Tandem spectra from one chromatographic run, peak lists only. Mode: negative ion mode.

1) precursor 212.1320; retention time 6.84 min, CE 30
1) 92.049 / 306
2) 134.027 / 54
3) 136.043 / 210
4) 141.000 / 291
5) 146.097 / 439
6) 148.112 / 999
7) 156.012 / 209
8) 212.135 / 64

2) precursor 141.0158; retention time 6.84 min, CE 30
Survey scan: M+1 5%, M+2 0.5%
1) 70.914 / 595
2) 80.915 / 614
3) 141.020 / 999

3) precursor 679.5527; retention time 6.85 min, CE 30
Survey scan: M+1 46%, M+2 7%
1) 141.912 / 42
2) 237.222 / 79
3) 238.223 / 80
4) 319.301 / 68
5) 362.345 / 355
6) 363.345 / 386
7) 366.197 / 52
8) 378.337 / 50
9) 391.375 / 77
10) 571.558 / 83
11) 587.569 / 62
12) 589.575 / 84
13) 619.587 / 999

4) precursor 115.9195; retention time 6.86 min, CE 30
1) 89.013 / 466
2) 99.925 / 167
3) 115.919 / 999

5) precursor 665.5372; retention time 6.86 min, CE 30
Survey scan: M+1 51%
1) 154.093 / 147
2) 166.998 / 169
3) 400.462 / 153
4) 470.982 / 153
5) 500.138 / 149
6) 619.583 / 999

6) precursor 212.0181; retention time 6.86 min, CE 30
1) 92.049 / 285
2) 136.043 / 217
3) 141.000 / 264
4) 146.097 / 449
5) 148.112 / 999
6) 156.012 / 232

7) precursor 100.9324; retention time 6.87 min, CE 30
1) 83.930 / 8
2) 100.932 / 999

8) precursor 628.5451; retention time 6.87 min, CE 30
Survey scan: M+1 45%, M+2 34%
1) 151.034 / 898
2) 190.900 / 975
3) 442.363 / 896
4) 464.317 / 999

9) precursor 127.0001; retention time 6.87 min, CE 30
1) 71.796 / 999
2) 76.829 / 921

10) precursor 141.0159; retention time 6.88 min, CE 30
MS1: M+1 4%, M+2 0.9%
1) 86.550 / 680
2) 111.905 / 710
3) 132.234 / 999
4) 136.308 / 855
5) 141.020 / 860

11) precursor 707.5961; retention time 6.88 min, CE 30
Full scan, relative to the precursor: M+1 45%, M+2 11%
1) 75.732 / 189
2) 130.438 / 198
3) 148.774 / 239
4) 220.666 / 298
5) 229.564 / 257
6) 298.291 / 250
7) 353.448 / 212
8) 629.527 / 396
9) 647.607 / 999

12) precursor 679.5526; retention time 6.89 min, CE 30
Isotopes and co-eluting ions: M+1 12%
1) 159.154 / 69
2) 304.241 / 140
3) 363.346 / 94
4) 364.361 / 176
5) 365.365 / 164
6) 589.571 / 100
7) 619.587 / 999
8) 651.353 / 94

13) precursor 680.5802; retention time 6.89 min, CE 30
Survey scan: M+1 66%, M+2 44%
1) 81.712 / 143
2) 111.251 / 147
3) 220.672 / 327
4) 620.590 / 999

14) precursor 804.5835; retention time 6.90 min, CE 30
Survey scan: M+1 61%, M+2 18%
1) 99.925 / 29
2) 100.932 / 280
3) 115.920 / 999
4) 158.975 / 572
5) 281.249 / 27

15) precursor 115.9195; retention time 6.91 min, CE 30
1) 89.013 / 650
2) 99.925 / 103
3) 115.920 / 999

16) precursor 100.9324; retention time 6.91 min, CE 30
1) 85.096 / 6
2) 100.932 / 999

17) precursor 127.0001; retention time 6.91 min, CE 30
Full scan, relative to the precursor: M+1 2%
1) 82.290 / 999
2) 83.296 / 899
3) 94.775 / 890

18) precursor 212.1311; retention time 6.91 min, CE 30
1) 92.049 / 248
2) 136.043 / 214
3) 141.001 / 299
4) 146.097 / 430
5) 148.112 / 999
6) 156.012 / 203

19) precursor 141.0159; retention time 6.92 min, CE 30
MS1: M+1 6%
1) 75.111 / 682
2) 75.412 / 621
3) 101.673 / 674
4) 132.205 / 799
5) 141.019 / 999

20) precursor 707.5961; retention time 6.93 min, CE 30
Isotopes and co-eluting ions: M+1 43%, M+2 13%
1) 182.824 / 174
2) 201.137 / 187
3) 304.246 / 416
4) 518.988 / 202
5) 531.527 / 190
6) 629.331 / 197
7) 647.608 / 999

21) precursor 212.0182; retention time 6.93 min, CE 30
1) 92.049 / 231
2) 134.027 / 61
3) 136.043 / 194
4) 141.001 / 286
5) 146.097 / 418
6) 148.112 / 999
7) 156.012 / 194

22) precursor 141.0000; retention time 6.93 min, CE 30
1) 77.255 / 935
2) 90.049 / 999

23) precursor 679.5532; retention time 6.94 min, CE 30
1) 235.207 / 99
2) 236.210 / 42
3) 261.224 / 49
4) 262.224 / 46
5) 321.318 / 49
6) 322.319 / 90
7) 338.344 / 45
8) 364.359 / 249
9) 365.362 / 325
10) 381.359 / 35
11) 571.568 / 38
12) 587.568 / 34
13) 589.574 / 128
14) 619.587 / 999

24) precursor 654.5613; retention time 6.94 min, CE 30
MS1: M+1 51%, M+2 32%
1) 119.868 / 745
2) 203.790 / 837
3) 214.035 / 808
4) 315.145 / 999
5) 323.671 / 850
6) 423.177 / 821

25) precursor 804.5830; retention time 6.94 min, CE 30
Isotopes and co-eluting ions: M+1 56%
1) 100.932 / 258
2) 115.920 / 999
3) 158.975 / 464

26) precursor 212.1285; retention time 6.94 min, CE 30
1) 92.049 / 295
2) 136.043 / 245
3) 141.001 / 332
4) 146.097 / 457
5) 148.112 / 999
6) 156.012 / 192

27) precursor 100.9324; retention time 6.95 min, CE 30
1) 99.925 / 711
2) 100.932 / 999

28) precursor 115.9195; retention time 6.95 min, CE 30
1) 83.023 / 83
2) 89.013 / 645
3) 99.924 / 355
4) 115.920 / 999

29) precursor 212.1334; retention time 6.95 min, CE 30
1) 92.049 / 300
2) 136.043 / 194
3) 141.000 / 264
4) 146.097 / 501
5) 148.112 / 999
6) 156.011 / 196

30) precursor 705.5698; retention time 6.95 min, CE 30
1) 235.206 / 51
2) 261.224 / 29
3) 347.333 / 30
4) 348.337 / 31
5) 388.356 / 91
6) 389.361 / 135
7) 390.374 / 145
8) 391.379 / 196
9) 597.586 / 29
10) 613.577 / 61
11) 615.591 / 97
12) 627.521 / 115
13) 644.599 / 55
14) 645.608 / 999

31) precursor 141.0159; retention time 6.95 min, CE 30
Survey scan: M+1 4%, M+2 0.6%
1) 74.612 / 524
2) 95.628 / 535
3) 110.574 / 561
4) 141.020 / 999

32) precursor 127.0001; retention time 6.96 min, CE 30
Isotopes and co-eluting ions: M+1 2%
1) 77.008 / 999

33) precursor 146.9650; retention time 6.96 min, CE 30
1) 91.555 / 997
2) 106.040 / 994
3) 106.934 / 999

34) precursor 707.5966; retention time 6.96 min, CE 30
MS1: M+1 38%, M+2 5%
1) 76.108 / 651
2) 87.861 / 787
3) 129.083 / 699
4) 304.257 / 919
5) 426.925 / 845
6) 585.477 / 671
7) 589.514 / 673
8) 602.848 / 776
9) 629.523 / 894
10) 647.525 / 999

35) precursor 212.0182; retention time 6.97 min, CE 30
1) 92.049 / 271
2) 136.043 / 198
3) 141.000 / 314
4) 146.096 / 432
5) 148.112 / 999
6) 156.011 / 181

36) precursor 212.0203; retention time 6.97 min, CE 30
1) 92.049 / 280
2) 136.043 / 208
3) 141.000 / 294
4) 146.097 / 407
5) 148.112 / 999
6) 156.012 / 203

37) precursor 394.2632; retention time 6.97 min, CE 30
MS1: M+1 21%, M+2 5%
1) 81.499 / 861
2) 206.353 / 904
3) 344.629 / 975
4) 380.174 / 999
5) 388.491 / 905

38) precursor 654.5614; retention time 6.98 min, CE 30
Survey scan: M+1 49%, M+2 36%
1) 113.113 / 999
2) 120.971 / 948
3) 157.888 / 904
4) 292.260 / 979

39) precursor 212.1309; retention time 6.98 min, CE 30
1) 92.049 / 320
2) 134.027 / 66
3) 136.043 / 222
4) 141.000 / 316
5) 146.096 / 525
6) 148.112 / 999
7) 156.012 / 220

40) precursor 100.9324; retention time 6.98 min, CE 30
1) 99.925 / 739
2) 100.932 / 999

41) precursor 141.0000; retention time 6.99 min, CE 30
1) 101.235 / 999

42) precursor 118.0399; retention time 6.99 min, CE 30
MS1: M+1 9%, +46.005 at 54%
1) 91.029 / 444
2) 100.925 / 233
3) 115.988 / 94
4) 118.039 / 999

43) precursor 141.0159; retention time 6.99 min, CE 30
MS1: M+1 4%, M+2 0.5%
1) 114.009 / 252
2) 125.833 / 221
3) 141.020 / 999

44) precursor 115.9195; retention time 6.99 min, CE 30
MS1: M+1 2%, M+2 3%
1) 76.097 / 61
2) 89.013 / 334
3) 99.925 / 121
4) 115.920 / 999

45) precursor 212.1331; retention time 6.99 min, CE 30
1) 92.049 / 313
2) 134.027 / 57
3) 136.043 / 232
4) 141.001 / 272
5) 146.097 / 438
6) 148.112 / 999
7) 156.012 / 204

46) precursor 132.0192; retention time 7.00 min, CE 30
1) 77.013 / 999
2) 91.029 / 437
3) 132.019 / 242

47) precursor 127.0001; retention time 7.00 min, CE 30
1) 81.436 / 807
2) 95.954 / 777
3) 123.285 / 999

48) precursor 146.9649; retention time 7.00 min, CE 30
1) 84.318 / 881
2) 90.570 / 999
3) 116.627 / 962

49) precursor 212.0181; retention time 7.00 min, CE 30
1) 92.049 / 272
2) 136.043 / 204
3) 141.000 / 311
4) 146.097 / 483
5) 148.112 / 999
6) 156.011 / 204

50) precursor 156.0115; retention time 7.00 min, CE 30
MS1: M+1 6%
1) 78.972 / 19
2) 79.980 / 24
3) 92.049 / 463
4) 129.045 / 16
5) 156.012 / 999

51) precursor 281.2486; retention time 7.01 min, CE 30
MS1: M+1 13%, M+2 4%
1) 116.971 / 14
2) 281.249 / 999

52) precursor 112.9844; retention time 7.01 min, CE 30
1) 78.676 / 999

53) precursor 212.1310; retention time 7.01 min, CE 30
1) 92.049 / 259
2) 134.027 / 53
3) 136.043 / 209
4) 141.000 / 271
5) 146.097 / 394
6) 148.112 / 999
7) 156.012 / 196
8) 212.135 / 70

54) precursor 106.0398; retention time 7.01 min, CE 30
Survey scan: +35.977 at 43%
1) 90.008 / 35
2) 106.040 / 999

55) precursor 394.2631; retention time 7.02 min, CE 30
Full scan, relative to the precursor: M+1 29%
1) 75.015 / 239
2) 219.142 / 999
3) 317.393 / 259
4) 365.931 / 272

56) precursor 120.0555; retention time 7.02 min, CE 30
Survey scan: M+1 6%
1) 79.029 / 57
2) 89.905 / 67
3) 120.055 / 999

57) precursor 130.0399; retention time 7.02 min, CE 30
1) 89.013 / 418
2) 93.860 / 91
3) 124.677 / 98
4) 130.040 / 999

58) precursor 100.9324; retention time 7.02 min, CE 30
1) 99.925 / 702
2) 100.932 / 999

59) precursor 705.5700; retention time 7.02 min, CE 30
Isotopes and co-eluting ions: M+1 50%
1) 304.246 / 165
2) 381.682 / 86
3) 390.374 / 171
4) 391.378 / 149
5) 627.525 / 686
6) 628.269 / 86
7) 645.522 / 746
8) 645.608 / 999

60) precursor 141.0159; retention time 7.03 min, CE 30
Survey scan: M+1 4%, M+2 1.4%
1) 117.641 / 999
2) 141.019 / 969

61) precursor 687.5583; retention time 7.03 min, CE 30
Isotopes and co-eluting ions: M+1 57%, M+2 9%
1) 184.181 / 497
2) 211.925 / 466
3) 219.269 / 999
4) 304.025 / 481
5) 337.847 / 549
6) 385.093 / 516

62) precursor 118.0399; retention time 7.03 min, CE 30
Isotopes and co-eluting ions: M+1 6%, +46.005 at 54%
1) 91.029 / 377
2) 100.924 / 111
3) 118.040 / 999

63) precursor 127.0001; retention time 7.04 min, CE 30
1) 76.053 / 999

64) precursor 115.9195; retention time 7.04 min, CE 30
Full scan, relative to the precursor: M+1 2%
1) 70.895 / 51
2) 89.013 / 393
3) 99.925 / 277
4) 115.920 / 999

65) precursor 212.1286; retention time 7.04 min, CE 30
1) 92.049 / 276
2) 136.042 / 195
3) 141.000 / 295
4) 146.097 / 473
5) 148.112 / 999
6) 156.012 / 206

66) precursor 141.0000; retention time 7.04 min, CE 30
1) 80.011 / 966
2) 84.085 / 960
3) 87.742 / 999

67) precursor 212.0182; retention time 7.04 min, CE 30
1) 92.049 / 287
2) 136.043 / 207
3) 141.000 / 303
4) 146.097 / 438
5) 148.112 / 999
6) 156.012 / 192

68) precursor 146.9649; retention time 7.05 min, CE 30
1) 74.246 / 977
2) 90.811 / 999
3) 95.309 / 790
4) 116.040 / 964

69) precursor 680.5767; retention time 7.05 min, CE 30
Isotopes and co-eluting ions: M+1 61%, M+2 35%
1) 80.885 / 242
2) 87.769 / 218
3) 100.353 / 271
4) 118.428 / 248
5) 154.529 / 234
6) 169.627 / 301
7) 220.668 / 374
8) 326.319 / 250
9) 620.599 / 999

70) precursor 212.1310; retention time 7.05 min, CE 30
1) 92.049 / 279
2) 134.027 / 52
3) 136.043 / 220
4) 141.000 / 306
5) 146.097 / 433
6) 148.112 / 999
7) 156.012 / 185

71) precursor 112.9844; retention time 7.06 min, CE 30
1) 79.988 / 999
2) 80.938 / 846
3) 82.870 / 994
4) 96.052 / 910
5) 99.084 / 856
6) 101.986 / 843
7) 109.128 / 831
8) 110.123 / 699

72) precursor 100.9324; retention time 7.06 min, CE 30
1) 99.925 / 699
2) 100.932 / 999
3) 100.953 / 5

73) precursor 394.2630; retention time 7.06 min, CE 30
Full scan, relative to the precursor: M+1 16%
1) 82.996 / 628
2) 85.849 / 676
3) 89.428 / 584
4) 105.272 / 643
5) 134.234 / 633
6) 304.229 / 667
7) 304.259 / 999

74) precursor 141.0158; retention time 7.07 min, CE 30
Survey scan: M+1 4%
1) 141.018 / 999
2) 141.045 / 900

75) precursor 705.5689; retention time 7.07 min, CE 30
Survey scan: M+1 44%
1) 261.224 / 56
2) 347.333 / 69
3) 348.338 / 77
4) 364.363 / 69
5) 390.374 / 321
6) 391.377 / 458
7) 593.294 / 55
8) 615.591 / 197
9) 627.522 / 556
10) 645.509 / 235
11) 645.623 / 999
12) 651.217 / 60

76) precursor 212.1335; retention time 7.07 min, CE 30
1) 92.049 / 279
2) 134.027 / 54
3) 136.043 / 198
4) 141.000 / 292
5) 146.097 / 469
6) 148.112 / 999
7) 156.012 / 200

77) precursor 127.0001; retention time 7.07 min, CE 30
1) 70.228 / 999
2) 74.571 / 849
3) 94.581 / 960

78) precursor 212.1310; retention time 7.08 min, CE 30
1) 92.049 / 300
2) 134.027 / 54
3) 136.043 / 207
4) 141.000 / 290
5) 146.096 / 450
6) 148.112 / 999
7) 156.012 / 222

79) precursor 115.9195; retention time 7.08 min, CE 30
1) 89.013 / 315
2) 99.925 / 210
3) 107.857 / 61
4) 115.920 / 999

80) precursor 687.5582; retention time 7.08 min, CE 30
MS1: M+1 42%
1) 104.937 / 639
2) 130.249 / 455
3) 130.459 / 473
4) 146.696 / 420
5) 174.682 / 451
6) 217.547 / 999
7) 403.759 / 508
8) 541.972 / 533

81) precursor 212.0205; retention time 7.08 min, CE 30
1) 92.049 / 268
2) 134.027 / 64
3) 136.043 / 217
4) 141.001 / 334
5) 146.096 / 485
6) 148.112 / 999
7) 156.011 / 215

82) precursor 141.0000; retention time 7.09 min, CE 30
1) 90.383 / 999

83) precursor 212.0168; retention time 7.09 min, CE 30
1) 92.049 / 344
2) 134.027 / 61
3) 136.043 / 234
4) 141.000 / 291
5) 146.096 / 452
6) 148.112 / 999
7) 156.012 / 215

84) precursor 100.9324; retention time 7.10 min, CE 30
1) 88.948 / 6
2) 100.932 / 999

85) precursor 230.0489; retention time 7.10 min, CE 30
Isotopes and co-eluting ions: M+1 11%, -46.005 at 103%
1) 83.332 / 525
2) 106.034 / 527
3) 114.623 / 534
4) 126.291 / 504
5) 140.794 / 559
6) 166.611 / 615
7) 220.179 / 999

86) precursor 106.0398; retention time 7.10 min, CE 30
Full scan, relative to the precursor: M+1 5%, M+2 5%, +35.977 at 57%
1) 87.860 / 26
2) 106.040 / 999

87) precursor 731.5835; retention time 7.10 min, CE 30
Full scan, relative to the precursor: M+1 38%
1) 78.958 / 59
2) 95.127 / 64
3) 196.038 / 80
4) 255.233 / 553
5) 256.236 / 260
6) 283.264 / 771
7) 284.267 / 649
8) 311.295 / 750
9) 312.300 / 999
10) 319.052 / 61
11) 358.096 / 63
12) 367.243 / 67
13) 731.578 / 738

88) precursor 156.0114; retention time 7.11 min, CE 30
1) 78.972 / 15
2) 79.980 / 15
3) 86.082 / 9
4) 92.049 / 409
5) 117.013 / 10
6) 156.012 / 999

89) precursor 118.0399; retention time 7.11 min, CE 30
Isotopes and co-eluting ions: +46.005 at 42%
1) 91.029 / 398
2) 100.925 / 184
3) 118.040 / 999

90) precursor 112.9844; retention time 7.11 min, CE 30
1) 82.466 / 906
2) 90.430 / 999

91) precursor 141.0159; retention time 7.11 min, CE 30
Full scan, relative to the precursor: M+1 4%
1) 88.259 / 829
2) 88.575 / 735
3) 127.930 / 844
4) 141.019 / 999

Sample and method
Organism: Homo sapiens
Acquired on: Thermo Q Exactive HF hybrid Orbitrap
Material: iPSC-derived cardiomyocytes
Treatment: fatty acid supplementation
Genotype: HADHA mutant
Mass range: lowmz
Method: reversed phase C18, negative mode
Time: 12 days
Project: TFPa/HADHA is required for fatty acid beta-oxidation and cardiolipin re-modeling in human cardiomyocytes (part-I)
